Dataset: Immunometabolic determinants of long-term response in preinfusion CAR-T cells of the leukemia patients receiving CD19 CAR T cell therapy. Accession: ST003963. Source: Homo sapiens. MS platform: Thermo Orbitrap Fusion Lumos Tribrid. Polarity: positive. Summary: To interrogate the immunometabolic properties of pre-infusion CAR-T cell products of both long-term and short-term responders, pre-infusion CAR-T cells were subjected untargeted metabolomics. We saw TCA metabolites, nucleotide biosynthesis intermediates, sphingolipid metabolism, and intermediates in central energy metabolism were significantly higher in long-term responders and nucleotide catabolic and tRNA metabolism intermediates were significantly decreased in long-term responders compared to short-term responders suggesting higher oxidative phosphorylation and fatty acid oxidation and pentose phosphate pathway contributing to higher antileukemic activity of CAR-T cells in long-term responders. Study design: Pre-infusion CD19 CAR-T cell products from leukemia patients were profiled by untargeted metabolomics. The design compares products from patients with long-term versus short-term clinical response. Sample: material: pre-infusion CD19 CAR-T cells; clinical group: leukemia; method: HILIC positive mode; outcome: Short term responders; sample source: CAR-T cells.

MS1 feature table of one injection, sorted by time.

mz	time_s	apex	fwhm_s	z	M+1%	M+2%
178.8810	403	1.3e5	8	-	-	-
122.0811	403	7.1e5	5	-	-	-
158.1539	403	1.4e5	18	-	-	-
97.0760	404	4.8e5	10	-	-	-
127.1397	404	3.9e5	2	-	-	-
202.0483	404	1.5e5	9	-	-	-
87.0440	404	1.5e5	20	-	-	-
181.0285	404	7.1e5	14	1	7	-
101.0709	404	3.1e5	18	-	-	-
211.0123	404	2.6e5	11	-	-	-
165.0509	404	1.7e5	13	-	-	-
122.0964	405	8.6e5	19	-	-	-
83.0603	405	7.4e5	21	-	-	-
96.0443	405	4.3e5	7	-	-	-
90.0913	405	4.0e5	18	-	-	-
104.0706	405	3.5e5	6	-	-	-
159.9700	405	1.2e5	13	-	-	-
140.0688	405	3.6e5	4	-	-	-
350.0804	405	9.6e4	8	-	-	-
158.0124	406	2.4e5	14	-	-	-
140.0018	406	8.5e5	15	1	5	-
115.0865	406	7.8e5	13	-	-	-
97.0759	406	4.4e5	2	-	-	-
195.1227	406	3.0e5	18	-	-	-
199.9991	406	2.9e5	12	-	-	-
157.9746	406	2.8e5	14	-	-	-
137.0651	406	2.0e5	46	-	-	-
162.9069	407	2.5e5	11	-	-	-
327.0083	407	1.8e5	131	-	-	-
158.9725	407	1.5e5	11	-	-	-
102.1277	407	9.8e4	18	-	-	-
160.1161	407	9.7e4	41	-	-	-
125.1302	407	5.5e5	4	-	-	-
225.2075	407	3.5e5	15	-	-	-
200.0231	407	2.1e5	14	-	-	-
180.9785	407	2.1e5	10	-	-	-
120.0807	407	1.1e5	16	-	-	-
359.1245	408	9.9e5	13	-	-	-
87.0916	408	5.3e5	16	-	-	-
229.0039	408	1.5e5	16	-	-	-
251.9697	408	1.3e5	9	-	-	-
290.0144	408	1.3e5	9	-	-	-
129.1022	408	4.3e5	16	-	-	-
95.0603	408	3.4e5	41	-	-	-
178.2829	408	1.3e5	3	-	-	-
431.1645	408	1.2e5	12	-	-	-
328.0897	408	1.0e5	7	-	-	-
79.1247	409	6.0e5	3	-	-	-
242.0774	409	4.5e5	5	-	-	-
187.1442	409	4.2e5	4	-	-	-
334.1066	409	3.5e5	7	1	13	-
329.1676	409	2.0e5	4	-	-	-
244.0728	409	1.9e5	5	-	-	-
81.1279	409	1.3e5	4	-	-	-
264.0592	409	1.2e5	8	-	-	-
186.0744	410	5.5e5	10	-	-	-
317.2117	410	2.9e5	5	-	-	-
72.0807	410	2.8e5	12	-	-	-
127.1334	410	2.5e5	4	-	-	-
83.0682	410	1.9e5	6	-	-	-
295.0959	410	1.8e5	5	-	-	-
152.0706	410	1.8e5	16	-	-	-
119.0896	410	1.7e5	18	-	-	-
107.9668	410	1.5e5	12	-	-	-
169.0940	410	1.3e5	5	-	-	-
217.0447	410	1.1e5	3	-	-	-
142.9481	410	1.1e5	8	-	-	-
187.0578	410	1.1e5	4	-	-	-
337.1426	410	1.7e5	13	-	-	-
281.0544	410	1.6e5	5	-	-	-
124.0757	410	1.3e5	20	-	-	-
408.1797	410	1.3e5	17	1	33	-
118.0651	410	1.2e5	18	-	-	-
224.0950	410	1.0e5	14	-	-	-
130.1589	411	9.8e5	4	-	-	-
252.0197	411	5.7e5	15	1	12	-
228.0198	411	4.2e5	15	-	-	-
104.0706	411	3.7e5	6	-	-	-
178.2847	411	3.2e5	2	-	-	-
232.0557	411	3.0e5	12	-	-	-
145.1336	411	2.7e5	21	-	-	-
136.0756	411	1.7e5	6	-	-	-
123.0804	411	1.7e5	18	-	-	-
360.1271	411	1.6e5	11	-	-	-
247.0938	411	1.1e5	10	-	-	-
170.9640	411	9.8e4	3	-	-	-
115.0866	411	8.0e5	7	-	-	-
430.1616	411	5.7e5	10	-	-	-
182.0813	411	5.5e5	5	1	16	-
170.0812	411	5.1e5	10	1	11	-
152.0473	411	2.9e5	17	-	-	-
210.9931	411	2.6e5	16	-	-	-
214.0451	411	2.2e5	12	-	-	-
126.1309	411	2.1e5	5	-	-	-
479.2166	411	1.1e5	5	-	-	-
330.0982	411	1.1e5	10	-	-	-
156.1132	411	1.1e5	16	-	-	-
317.0334	411	1.0e5	9	-	-	-
363.0897	411	9.7e4	8	-	-	-
205.0683	412	4.6e5	6	-	-	-
386.1242	412	2.4e5	12	-	-	-
201.1234	412	2.2e5	124	-	-	-
321.0584	412	1.7e5	3	-	-	-
155.0815	412	1.4e5	23	-	-	-
266.1727	412	1.2e5	11	-	-	-
285.0300	412	1.0e5	4	-	-	-
165.0546	412	9.8e4	6	-	-	-
154.0443	412	9.8e4	17	-	-	-
130.1590	412	9.9e5	4	1	12	-
125.1074	412	3.2e5	16	-	-	-
210.0737	412	3.1e5	7	-	-	-
70.0651	412	2.9e5	4	-	-	-
203.2199	412	2.0e5	6	-	-	-
264.1595	412	1.8e5	5	-	-	-
274.0833	412	1.2e5	3	-	-	-
248.1494	412	1.2e5	6	-	-	-
251.1511	412	1.0e5	3	-	-	-
83.0603	413	6.4e5	7	-	-	-
185.9599	413	3.6e5	3	-	-	-
357.0702	413	2.9e5	3	-	-	-
379.0521	413	2.5e5	3	-	-	-
374.9411	413	1.4e5	2	-	-	-
335.0882	413	1.4e5	2	-	-	-
254.9635	413	1.3e5	2	-	-	-
332.9562	413	1.2e5	2	-	-	-
300.1291	413	1.1e5	2	-	-	-
148.0039	413	1.2e6	4	-	-	-
316.9826	413	1.0e6	3	-	-	-
171.9816	413	1.6e5	3	-	-	-
227.9446	413	1.5e5	2	-	-	-
112.0869	413	1.1e5	3	-	-	-
242.0377	414	8.3e5	2	-	-	-
217.1046	414	4.6e5	5	-	-	-
314.0589	414	3.3e5	2	-	-	-
262.9817	414	2.7e5	2	-	-	-
329.1572	414	2.0e5	4	-	-	-
202.9692	415	4.7e5	2	-	-	-
267.0453	415	2.7e5	2	-	-	-
239.1061	415	2.6e5	2	-	-	-
174.0137	415	1.9e5	2	-	-	-
662.0043	415	8.3e5	2	-	-	-
638.9982	415	6.8e5	3	-	-	-
271.9730	415	5.1e5	2	-	-	-
556.9956	416	6.6e5	2	-	-	-
120.9872	416	5.0e5	2	-	-	-
80.9478	416	6.0e5	5	-	-	-
284.9932	417	7.0e5	7	-	-	-
106.9965	418	1.1e6	9	-	-	-
172.9798	418	1.0e6	7	-	-	-
654.9694	418	9.2e5	5	-	-	-
84.5586	418	7.8e5	7	-	-	-
202.0882	418	7.3e5	4	-	-	-
84.5570	418	1.0e6	7	-	-	-
75.4470	418	1.0e6	8	-	-	-
201.0696	418	6.6e5	9	-	-	-
93.6685	418	6.4e5	7	-	-	-
108.2502	419	1.2e6	7	-	-	-
128.7537	419	8.1e5	9	-	-	-
87.7512	419	7.8e5	8	-	-	-
492.9605	419	7.2e5	8	-	-	-
149.2520	419	5.6e5	9	-	-	-
556.9952	420	1.1e6	3	-	-	-
87.7496	420	1.1e6	7	-	-	-
108.2524	420	1.0e6	7	-	-	-
128.7510	420	1.0e6	7	-	-	-
299.0087	420	9.4e5	6	-	-	-
410.9571	420	8.2e5	8	-	-	-
764.0237	420	7.7e5	5	-	-	-
747.0014	420	9.7e5	6	-	-	-
297.9889	422	9.2e5	10	-	-	-
748.9898	422	1.0e6	9	-	-	-
104.9884	422	9.3e5	6	-	-	-
270.1178	422	5.0e5	4	-	-	-
636.9772	423	6.5e5	4	-	-	-
135.0029	423	3.9e5	5	-	-	-
707.9885	423	1.0e6	5	-	-	-
543.9817	423	7.8e5	5	-	-	-
727.9569	424	6.1e5	3	-	-	-
187.0112	424	4.4e5	3	-	-	-
584.9834	424	1.0e6	5	-	-	-
305.0842	424	5.2e5	5	-	-	-
448.9787	424	5.1e5	5	-	-	-
292.9599	424	5.0e5	7	-	-	-
517.9816	424	2.8e5	5	-	-	-
638.9988	425	6.9e5	5	-	-	-
366.9753	425	4.9e5	6	-	-	-
271.9729	425	4.7e5	10	-	-	-
502.0264	425	3.8e5	5	-	-	-
252.1036	425	2.0e5	6	-	-	-
420.0230	426	4.4e5	5	-	-	-
435.9790	426	2.8e5	5	-	-	-
538.9694	426	2.1e5	3	-	-	-
284.9724	426	1.0e6	9	-	-	-
174.0137	426	6.4e5	5	-	-	-
256.0168	426	5.0e5	6	-	-	-
416.1097	426	2.4e5	4	-	-	-
501.1990	426	2.3e5	6	-	-	-
456.9664	426	2.1e5	5	-	-	-
338.0200	427	7.2e5	6	-	-	-
775.0873	427	5.0e5	6	-	-	-
